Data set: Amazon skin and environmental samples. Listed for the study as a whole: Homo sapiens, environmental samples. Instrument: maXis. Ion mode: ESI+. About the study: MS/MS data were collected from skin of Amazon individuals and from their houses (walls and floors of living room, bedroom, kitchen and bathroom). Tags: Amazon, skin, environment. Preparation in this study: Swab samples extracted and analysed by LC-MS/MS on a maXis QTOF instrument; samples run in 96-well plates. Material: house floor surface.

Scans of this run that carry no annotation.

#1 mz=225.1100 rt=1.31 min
Peak m/z|norm. int.
225.1078|100
214.0624|15
209.1528|15
209.1175|19
207.1399|20
207.0814|16
195.0680|15
193.0620|44
163.0980|14
158.0047|13
143.1036|13
137.0987|14
130.0222|15
127.1103|14
123.1185|14
121.0996|17
114.0896|20
110.0197|13

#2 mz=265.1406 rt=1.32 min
Peak m/z|norm. int.
265.1400|100
247.1686|20
246.1686|19
231.1349|19
231.0805|19
223.0494|31
220.1286|20
209.1112|18
202.0921|26
195.0569|23
186.0345|21
175.0754|20
161.0959|24
154.0885|19
154.0268|24
144.1414|21
110.0677|21
99.0480|21

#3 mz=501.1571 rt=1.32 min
Peak m/z|norm. int.
501.1575|100
499.1864|21
491.7168|17
463.1675|17
345.1485|25
332.1254|18
323.1117|27
321.1671|17
321.0980|20
319.0934|17
283.0854|17
263.1075|20
231.1289|19
225.0551|17
224.9746|18
185.0487|18
183.0853|20
137.0653|16

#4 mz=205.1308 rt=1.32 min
Peak m/z|norm. int.
205.1289|100
193.0614|59
187.1373|36
184.0523|34
183.0961|36
183.0584|36
173.0244|33
169.0814|33
162.9990|34
154.0416|38
149.1026|41
145.0583|45
143.0765|33
141.0908|33
140.0772|34
128.0237|47
119.0171|34
118.0674|37

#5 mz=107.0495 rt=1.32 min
Peak m/z|norm. int.
107.0487|100
79.0578|21

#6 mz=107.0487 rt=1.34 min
Peak m/z|norm. int.
107.0503|100
105.0457|5
91.0580|18

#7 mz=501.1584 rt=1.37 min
Peak m/z|norm. int.
501.1592|100
371.1495|20
327.1196|20
324.1081|18
321.2066|20
318.0930|19
317.0920|23
313.1028|20
309.1613|23
301.1428|20
263.1174|18
255.0284|18
223.0986|20
217.0837|19
163.0658|18
163.0372|30
117.0496|17
97.0300|18

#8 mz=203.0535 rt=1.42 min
Peak m/z|norm. int.
203.0522|100
193.0574|10
184.1711|10
184.0605|12
183.0478|12
181.0390|11
173.0899|12
173.0664|10
171.0272|11
158.9935|11
139.0439|15
138.0961|10
128.0710|10
127.0718|10
125.9872|10
103.0422|11
99.0773|10
91.0371|10

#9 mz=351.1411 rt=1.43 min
Peak m/z|norm. int.
351.1372|100
349.2083|13
349.1648|20
317.1148|14
292.1512|15
285.1127|16
274.0901|15
242.9269|12
239.1583|13
206.0356|13
194.0808|12
178.0498|14
171.1155|14
160.9924|14
151.1028|12
145.0491|20
96.0474|16
81.0697|13

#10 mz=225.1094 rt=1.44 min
Peak m/z|norm. int.
225.1106|100
209.1561|23
207.1360|34
207.0956|23
207.0642|22
206.0896|23
203.0446|25
195.0930|24
189.1221|23
162.1144|22
161.1060|23
156.9967|25
153.0611|26
149.1342|29
149.0929|22
121.1025|26
107.0436|23
91.0541|23

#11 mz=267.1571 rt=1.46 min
Peak m/z|norm. int.
267.1588|100
265.2481|10
255.0503|13
250.1057|10
249.1465|12
249.1149|15
245.1660|11
245.0602|11
233.0884|10
231.1016|15
171.0869|12
153.0537|10
137.1328|10
136.0825|11
118.0755|10
115.9787|10
101.0584|13
85.0353|10

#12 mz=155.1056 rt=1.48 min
Peak m/z|norm. int.
155.1051|100
140.0347|20
139.0742|17
138.0909|17
138.0562|16
137.0972|17
137.0602|13
137.0214|27
128.1114|14
125.0583|17
115.0364|13
114.0619|14
109.1018|17
99.0415|13
97.0631|15
95.9597|13
95.0854|30
95.0568|24
